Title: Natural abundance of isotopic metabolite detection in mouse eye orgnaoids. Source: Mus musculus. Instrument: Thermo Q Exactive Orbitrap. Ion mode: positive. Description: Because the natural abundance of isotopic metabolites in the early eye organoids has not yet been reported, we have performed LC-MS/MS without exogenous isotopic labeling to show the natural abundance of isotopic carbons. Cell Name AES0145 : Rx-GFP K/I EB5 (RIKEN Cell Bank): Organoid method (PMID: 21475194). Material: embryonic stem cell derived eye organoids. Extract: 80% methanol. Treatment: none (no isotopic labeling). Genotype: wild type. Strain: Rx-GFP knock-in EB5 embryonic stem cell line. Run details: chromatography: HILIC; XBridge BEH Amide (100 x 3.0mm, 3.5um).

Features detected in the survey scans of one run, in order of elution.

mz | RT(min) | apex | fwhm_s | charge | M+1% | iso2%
660.9622 | 13.79 | 7.2e4 | 13 | - | - | -
350.9717 | 13.82 | 1.4e5 | 37 | - | - | -
240.0328 | 13.82 | 1.4e5 | 55 | - | - | -
268.9493 | 13.82 | 1.3e5 | 24 | - | - | -
515.0389 | 13.82 | 1.1e5 | 18 | - | - | -
91.9799 | 13.82 | 1.1e5 | 8 | - | - | -
600.9682 | 13.82 | 1.0e5 | 16 | - | - | -
100.0755 | 13.82 | 6.7e4 | 19 | - | - | -
123.0915 | 13.84 | 1.1e5 | 76 | - | - | -
873.0266 | 13.84 | 9.4e4 | 15 | - | - | -
673.9508 | 13.87 | 1.9e5 | 55 | - | - | -
104.9800 | 13.87 | 1.8e5 | 11 | - | - | -
235.1655 | 13.87 | 9.0e4 | 21 | - | - | -
203.1484 | 13.87 | 8.2e4 | 8 | - | - | -
868.9530 | 13.90 | 1.7e5 | 89 | - | - | -
191.0972 | 13.90 | 1.0e5 | 14 | - | - | -
301.0348 | 13.90 | 9.6e4 | 23 | - | - | -
505.9535 | 13.90 | 9.5e4 | 13 | - | - | -
113.0708 | 13.90 | 8.7e4 | 10 | - | - | -
121.9743 | 13.90 | 8.0e4 | 10 | - | - | -
755.9530 | 13.95 | 2.2e5 | 68 | - | - | -
147.0528 | 13.95 | 8.5e4 | 35 | - | - | -
105.0211 | 13.98 | 1.2e5 | 16 | - | - | -
124.0868 | 13.98 | 8.3e4 | 19 | - | - | -
617.4764 | 13.98 | 7.0e4 | 11 | - | - | -
104.9885 | 14.00 | 9.3e5 | 21 | - | - | -
703.9758 | 14.00 | 6.0e5 | 190 | - | - | -
785.9780 | 14.00 | 5.1e5 | 202 | 1 | 16 | -
854.9965 | 14.00 | 4.6e5 | 97 | - | - | -
458.9697 | 14.00 | 1.6e5 | 116 | - | - | -
292.9419 | 14.00 | 1.3e5 | 6 | - | - | -
84.5549 | 14.00 | 9.5e4 | 89 | - | - | -
189.1327 | 14.00 | 8.6e4 | 23 | - | - | -
151.0965 | 14.00 | 7.7e4 | 14 | - | - | -
169.0968 | 14.00 | 7.5e4 | 11 | - | - | -
497.9665 | 14.03 | 7.7e5 | 148 | - | - | -
390.9933 | 14.03 | 4.4e5 | 192 | - | - | -
517.9895 | 14.03 | 2.5e5 | 142 | - | - | -
376.9667 | 14.03 | 2.3e5 | 140 | - | - | -
837.9558 | 14.03 | 1.8e5 | 21 | - | - | -
187.0234 | 14.03 | 1.4e5 | 24 | - | - | -
104.9791 | 14.03 | 1.2e5 | 8 | - | - | -
266.1148 | 14.03 | 1.0e5 | 18 | - | - | -
170.1173 | 14.03 | 9.4e4 | 18 | - | - | -
157.1520 | 14.03 | 7.1e4 | 18 | - | - | -
142.0965 | 14.06 | 1.2e5 | 34 | - | - | -
436.0120 | 14.06 | 1.1e5 | 23 | - | - | -
436.9626 | 14.06 | 1.0e5 | 39 | - | - | -
195.1228 | 14.08 | 1.3e5 | 21 | - | - | -
796.9543 | 14.11 | 1.9e5 | 121 | - | - | -
125.0708 | 14.11 | 1.7e5 | 58 | - | - | -
833.9625 | 14.11 | 1.5e5 | 37 | - | - | -
504.0774 | 14.11 | 1.2e5 | 60 | - | - | -
220.1642 | 14.11 | 8.4e4 | 16 | - | - | -
186.9883 | 14.14 | 9.2e5 | 34 | - | - | -
761.5146 | 14.14 | 2.3e5 | 68 | - | - | -
896.4988 | 14.14 | 2.0e5 | 48 | - | - | -
112.8955 | 14.14 | 1.5e5 | 24 | - | - | -
226.9760 | 14.14 | 1.5e5 | 142 | - | - | -
803.0170 | 14.14 | 1.1e5 | 37 | - | - | -
120.0806 | 14.14 | 1.0e5 | 8 | - | - | -
269.0303 | 14.14 | 8.8e4 | 8 | - | - | -
187.0035 | 14.17 | 6.0e5 | 35 | - | - | -
213.1233 | 14.17 | 1.1e5 | 24 | - | - | -
384.0217 | 14.17 | 9.8e4 | 29 | - | - | -
64.0139 | 14.19 | 4.8e5 | 10 | - | - | -
773.4952 | 14.19 | 2.7e5 | 105 | - | - | -
144.1487 | 14.19 | 1.1e5 | 16 | - | - | -
144.9847 | 14.22 | 7.7e5 | 215 | - | - | -
375.9652 | 14.22 | 7.0e5 | 211 | - | - | -
539.9717 | 14.22 | 6.8e5 | 205 | - | - | -
743.9738 | 14.22 | 5.4e5 | 124 | - | - | -
720.0121 | 14.22 | 4.9e5 | 140 | - | - | -
433.0348 | 14.22 | 2.3e5 | 63 | - | - | -
855.4971 | 14.22 | 2.2e5 | 61 | - | - | -
621.4708 | 14.22 | 2.1e5 | 118 | - | - | -
268.9493 | 14.22 | 1.8e5 | 10 | - | - | -
433.0280 | 14.22 | 1.8e5 | 50 | - | - | -
515.0467 | 14.22 | 1.7e5 | 61 | - | - | -
354.0090 | 14.22 | 1.5e5 | 19 | - | - | -
105.0210 | 14.22 | 1.2e5 | 15 | - | - | -
896.9962 | 14.22 | 1.2e5 | 11 | - | - | -
535.4768 | 14.22 | 1.0e5 | 23 | - | - | -
187.0257 | 14.22 | 9.6e4 | 6 | - | - | -
179.1393 | 14.22 | 7.5e4 | 31 | - | - | -
83.0215 | 14.22 | 6.5e4 | 11 | - | - | -
580.4703 | 14.25 | 2.2e5 | 73 | - | - | -
146.0126 | 14.25 | 2.0e5 | 58 | - | - | -
272.9570 | 14.25 | 1.0e5 | 10 | - | - | -
486.4872 | 14.25 | 9.9e4 | 19 | - | - | -
157.1699 | 14.25 | 9.0e4 | 19 | - | - | -
186.9866 | 14.27 | 1.0e6 | 87 | - | - | -
64.0135 | 14.27 | 6.5e5 | 11 | - | - | -
772.9936 | 14.27 | 6.3e5 | 140 | - | - | -
128.9483 | 14.27 | 2.3e5 | 85 | - | - | -
884.5185 | 14.27 | 1.5e5 | 79 | - | - | -
191.0972 | 14.27 | 1.1e5 | 52 | - | - | -
597.5109 | 14.27 | 1.0e5 | 15 | - | - | -
269.0258 | 14.27 | 9.5e4 | 13 | - | - | -
293.9625 | 14.30 | 9.2e5 | 223 | - | - | -
